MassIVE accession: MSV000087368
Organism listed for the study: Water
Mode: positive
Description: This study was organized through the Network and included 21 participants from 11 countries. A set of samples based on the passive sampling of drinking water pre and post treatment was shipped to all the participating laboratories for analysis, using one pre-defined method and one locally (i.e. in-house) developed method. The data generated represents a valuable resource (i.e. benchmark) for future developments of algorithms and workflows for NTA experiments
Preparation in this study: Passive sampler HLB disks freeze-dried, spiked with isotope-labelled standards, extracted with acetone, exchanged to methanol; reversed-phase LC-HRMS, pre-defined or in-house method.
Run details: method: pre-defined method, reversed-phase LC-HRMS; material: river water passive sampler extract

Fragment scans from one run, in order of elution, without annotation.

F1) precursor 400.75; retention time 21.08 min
mz_values = [164.919,164.924,283.258,283.265,301.138,311.281,311.293,311.303,312.302,399.217];
intensity_values = [30,31,32,39,44,35,100,38,26,30];

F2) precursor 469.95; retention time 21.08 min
mz_values = [71.083,89.058,133.083,164.917,177.108,180.891,435.303,443.196,443.332,459.181];
intensity_values = [16,100,65,37,21,16,16,20,16,38];

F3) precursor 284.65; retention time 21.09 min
mz_values = [55.050,57.068,57.070,81.068,89.058,201.042,201.046,279.085,279.090,279.094];
intensity_values = [58,73,77,69,71,93,71,57,100,54];

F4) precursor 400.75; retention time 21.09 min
mz_values = [89.055,149.022,164.917,283.261,301.134,301.151,311.296,312.295,327.080,385.289];
intensity_values = [23,24,55,57,42,32,100,29,23,25];

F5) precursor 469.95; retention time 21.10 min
mz_values = [89.058,133.083,164.924,443.182,443.205,443.315,457.309,459.166,459.185,459.284];
intensity_values = [100,89,60,26,33,28,25,45,44,29];

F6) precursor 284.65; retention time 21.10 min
mz_values = [55.053,57.066,57.069,89.056,89.060,109.100,149.019,201.040,201.048,279.090];
intensity_values = [81,57,86,67,58,65,59,82,59,100];

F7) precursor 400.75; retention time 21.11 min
mz_values = [164.915,164.921,164.924,283.264,301.136,301.141,311.294,311.309,312.300,385.292];
intensity_values = [41,65,39,61,40,60,100,32,30,29];

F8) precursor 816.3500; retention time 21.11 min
mz_values = [133.085,177.110,663.476,679.441,702.541,707.490,708.510,723.464,786.378,786.406];
intensity_values = [100,50,92,95,45,93,43,67,76,65];

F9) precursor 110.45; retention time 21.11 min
mz_values = [55.053,58.064,59.071,62.927,65.037,67.053,77.037,79.051,79.053,91.053];
intensity_values = [61,100,33,45,35,40,33,30,30,32];

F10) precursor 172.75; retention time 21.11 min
mz_values = [55.052,67.053,77.038,79.052,81.068,81.069,91.053,91.055,95.084,109.100];
intensity_values = [86,100,17,34,19,19,27,16,16,30];

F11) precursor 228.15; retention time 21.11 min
mz_values = [55.052,57.067,57.069,69.069,77.037,83.047,91.050,93.067,95.084,215.126];
intensity_values = [100,77,86,52,73,71,72,74,50,48];

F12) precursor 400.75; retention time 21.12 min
mz_values = [164.921,283.261,283.266,301.134,301.141,301.144,311.284,311.291,311.296,311.301];
intensity_values = [32,36,34,33,40,40,35,100,85,57];

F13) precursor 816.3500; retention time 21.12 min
mz_values = [89.058,133.087,658.513,663.469,679.445,679.459,702.541,707.498,723.483,786.375];
intensity_values = [65,100,68,81,72,63,70,67,59,56];

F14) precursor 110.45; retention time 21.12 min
mz_values = [55.053,58.064,59.071,62.927,65.037,67.053,77.037,79.053,80.971,91.052];
intensity_values = [60,100,27,48,37,46,45,34,31,50];

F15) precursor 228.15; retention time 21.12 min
mz_values = [55.052,57.067,57.070,67.053,91.051,93.069,95.083,105.067,215.122,215.126];
intensity_values = [99,98,95,58,100,68,59,58,60,57];

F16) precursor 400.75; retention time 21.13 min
mz_values = [89.056,89.058,149.019,164.917,164.922,283.259,301.141,311.284,311.294,327.078];
intensity_values = [40,44,100,50,55,72,49,61,97,39];

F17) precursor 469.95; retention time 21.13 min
mz_values = [89.057,133.082,133.085,164.915,164.924,177.112,443.200,443.209,459.176,459.182];
intensity_values = [100,82,85,77,39,46,48,43,63,50];

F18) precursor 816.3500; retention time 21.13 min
mz_values = [133.083,177.110,459.284,503.304,658.505,663.454,679.430,679.444,702.533,707.497];
intensity_values = [100,55,51,34,45,32,30,33,36,30];

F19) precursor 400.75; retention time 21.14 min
mz_values = [164.917,164.922,283.261,283.268,301.141,311.281,311.294,311.299,385.223,399.178];
intensity_values = [48,47,57,43,74,46,100,67,32,32];

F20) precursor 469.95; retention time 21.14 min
mz_values = [89.057,133.082,133.085,164.917,164.922,443.200,443.206,443.327,459.173,459.179];
intensity_values = [100,75,77,78,38,48,41,42,51,66];

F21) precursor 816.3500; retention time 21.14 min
mz_values = [133.083,177.112,459.275,658.513,663.461,679.433,679.448,702.529,702.555,707.494];
intensity_values = [100,52,45,57,62,56,50,55,50,48];

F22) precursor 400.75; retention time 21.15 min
mz_values = [89.057,164.919,180.893,186.912,283.261,301.144,311.296,312.300,385.234,393.302];
intensity_values = [15,32,15,17,42,37,100,18,15,16];

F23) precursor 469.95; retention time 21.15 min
mz_values = [89.057,133.079,133.084,164.921,177.110,180.897,443.203,443.209,459.176,459.185];
intensity_values = [100,34,82,57,24,23,30,28,35,36];

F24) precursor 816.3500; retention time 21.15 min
mz_values = [133.085,177.110,459.278,658.513,663.450,663.476,679.437,702.522,707.502,723.460];
intensity_values = [100,57,69,82,63,63,70,55,67,66];

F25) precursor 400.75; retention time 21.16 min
mz_values = [89.058,164.919,283.254,283.259,283.266,284.264,301.139,311.289,311.294,311.301];
intensity_values = [37,39,40,42,43,26,37,69,100,44];

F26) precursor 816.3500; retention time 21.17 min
mz_values = [89.058,133.084,177.112,459.278,658.517,663.468,679.445,702.533,707.494,723.464];
intensity_values = [41,100,57,57,55,96,79,65,74,74];

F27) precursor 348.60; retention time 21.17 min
mz_values = [105.031,117.069,146.073,210.109,327.078,331.109,331.115,331.120,338.337,338.347];
intensity_values = [100,47,58,71,48,53,47,50,62,41];

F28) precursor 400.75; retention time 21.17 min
mz_values = [89.058,164.919,283.261,283.268,301.134,301.139,301.144,311.291,311.296,311.301];
intensity_values = [44,49,73,42,42,36,41,89,100,54];

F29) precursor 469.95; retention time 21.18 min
mz_values = [89.058,133.082,133.085,164.917,164.923,443.191,443.197,443.203,459.170,459.182];
intensity_values = [100,69,68,47,53,37,41,28,34,42];

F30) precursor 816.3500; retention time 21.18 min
mz_values = [133.084,177.116,459.276,658.510,663.461,679.437,680.451,702.548,707.498,723.464];
intensity_values = [100,41,50,48,67,63,39,47,67,55];

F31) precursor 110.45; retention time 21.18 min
mz_values = [51.022,55.053,58.064,62.927,65.037,67.053,77.037,77.039,79.053,91.053];
intensity_values = [28,56,100,48,56,61,64,36,34,72];

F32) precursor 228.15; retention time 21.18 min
mz_values = [55.053,57.067,57.069,67.052,77.037,79.052,93.068,95.083,95.087,215.122];
intensity_values = [100,62,91,68,69,57,53,55,48,57];

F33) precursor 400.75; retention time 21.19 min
mz_values = [89.057,133.084,164.917,283.261,301.134,301.139,301.144,311.289,311.301,311.306];
intensity_values = [70,53,49,58,34,45,42,100,46,49];

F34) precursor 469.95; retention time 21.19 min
mz_values = [89.056,89.060,133.084,164.917,177.109,177.118,283.174,443.194,443.327,459.173];
intensity_values = [97,100,98,32,26,20,25,18,19,21];

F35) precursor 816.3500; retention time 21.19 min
mz_values = [89.057,133.084,177.112,459.282,658.510,663.461,679.448,702.537,707.487,723.464];
intensity_values = [51,100,42,51,73,63,49,71,62,60];

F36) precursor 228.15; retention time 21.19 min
mz_values = [55.052,57.067,57.069,67.052,77.037,93.066,93.069,177.067,203.073,204.077];
intensity_values = [100,91,83,52,63,72,89,58,60,63];

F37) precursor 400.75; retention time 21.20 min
mz_values = [89.060,133.082,133.085,164.917,164.921,283.266,283.270,301.139,311.284,311.294];
intensity_values = [66,58,45,51,36,70,38,41,63,100];

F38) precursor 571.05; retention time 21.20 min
mz_values = [133.082,164.917,179.010,343.112,343.125,382.102,531.234,537.113,538.122,539.110];
intensity_values = [20,13,17,30,17,14,17,100,25,15];

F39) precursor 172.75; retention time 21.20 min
mz_values = [55.053,57.068,67.053,77.036,77.039,79.052,81.068,91.051,93.066,109.099];
intensity_values = [84,19,100,21,19,35,27,31,22,35];

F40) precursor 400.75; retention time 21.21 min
mz_values = [89.060,164.917,186.916,189.012,283.261,301.141,311.294,312.300,385.223,385.294];
intensity_values = [29,74,36,33,64,56,100,31,37,29];

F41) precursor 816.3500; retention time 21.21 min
mz_values = [133.083,459.281,663.464,679.433,679.455,702.529,702.544,707.479,707.505,723.474];
intensity_values = [100,66,98,84,63,79,54,70,69,82];

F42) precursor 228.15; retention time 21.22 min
mz_values = [55.052,57.068,67.052,77.038,79.052,91.052,93.067,95.084,203.071,204.078];
intensity_values = [100,99,96,84,72,70,96,82,75,70];

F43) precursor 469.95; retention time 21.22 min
mz_values = [89.059,133.083,164.920,177.110,180.896,443.208,443.335,445.276,459.166,459.185];
intensity_values = [82,100,68,38,41,44,39,56,41,52];

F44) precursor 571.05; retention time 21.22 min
mz_values = [89.058,133.082,133.085,177.106,177.114,415.254,415.262,537.116,537.133,538.116];
intensity_values = [55,65,66,43,36,100,60,85,30,30];

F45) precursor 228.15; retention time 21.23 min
mz_values = [55.052,57.069,77.039,79.052,91.052,93.067,95.082,176.060,203.071,204.076];
intensity_values = [90,100,70,71,75,80,92,71,76,73];

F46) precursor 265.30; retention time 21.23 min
mz_values = [57.068,71.082,71.085,102.088,158.153,256.263,256.267,256.297,257.268,263.158];
intensity_values = [99,36,21,28,38,100,87,21,27,30];

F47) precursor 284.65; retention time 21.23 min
mz_values = [57.067,81.068,89.055,89.058,95.082,95.085,149.017,164.924,201.048,279.092];
intensity_values = [73,55,61,99,56,62,53,56,100,93];

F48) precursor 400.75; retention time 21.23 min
mz_values = [89.061,133.083,164.913,164.919,283.258,283.263,301.136,301.143,311.291,311.298];
intensity_values = [29,34,28,38,42,41,33,27,100,63];

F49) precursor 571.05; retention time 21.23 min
mz_values = [89.057,89.059,133.083,177.108,177.112,415.248,415.254,415.262,537.113,538.112];
intensity_values = [53,71,100,42,41,75,75,49,98,44];

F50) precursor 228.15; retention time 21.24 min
mz_values = [55.052,55.054,57.069,77.037,79.052,93.070,105.067,203.069,204.077,215.122];
intensity_values = [94,58,100,55,63,58,73,62,61,57];

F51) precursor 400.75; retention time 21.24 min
mz_values = [89.058,133.082,133.087,164.913,164.917,283.263,283.271,301.141,311.296,327.080];
intensity_values = [62,55,48,29,48,49,29,31,100,30];

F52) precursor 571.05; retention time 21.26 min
mz_values = [89.060,133.085,177.110,221.136,327.202,371.226,415.254,416.256,416.262,416.267];
intensity_values = [61,94,41,8,8,8,100,16,19,12];

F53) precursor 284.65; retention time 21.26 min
mz_values = [57.067,57.069,81.069,119.085,149.021,201.040,201.046,201.050,279.085,279.092];
intensity_values = [100,51,59,52,47,58,92,52,73,95];

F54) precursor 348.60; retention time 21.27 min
mz_values = [57.069,164.917,210.109,210.117,327.073,327.078,338.331,338.336,338.341,338.347];
intensity_values = [42,33,100,43,50,42,40,44,63,63];

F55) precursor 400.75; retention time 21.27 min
mz_values = [89.056,89.058,133.082,133.085,164.919,283.256,283.261,311.286,311.291,311.296];
intensity_values = [74,100,72,80,57,56,60,79,96,91];

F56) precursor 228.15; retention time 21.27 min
mz_values = [55.053,57.068,67.053,77.037,79.052,79.055,91.051,91.055,93.067,95.083];
intensity_values = [91,100,60,64,64,78,71,65,69,61];

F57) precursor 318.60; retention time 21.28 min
mz_values = [60.079,312.362,313.363,313.368];
intensity_values = [6,100,17,14];

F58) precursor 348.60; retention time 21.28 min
mz_values = [57.067,57.069,97.099,164.917,210.107,327.063,327.073,338.334,338.339,338.347];
intensity_values = [31,27,28,31,100,26,40,46,55,44];

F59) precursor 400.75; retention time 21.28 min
mz_values = [89.058,133.083,164.917,283.256,283.263,283.268,301.141,311.291,311.299,311.306];
intensity_values = [100,59,46,50,44,41,40,66,61,39];

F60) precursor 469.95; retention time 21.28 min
mz_values = [89.060,133.085,164.919,177.106,443.191,443.209,459.176,459.269,459.290,460.175];
intensity_values = [69,100,41,22,28,24,51,24,29,21];
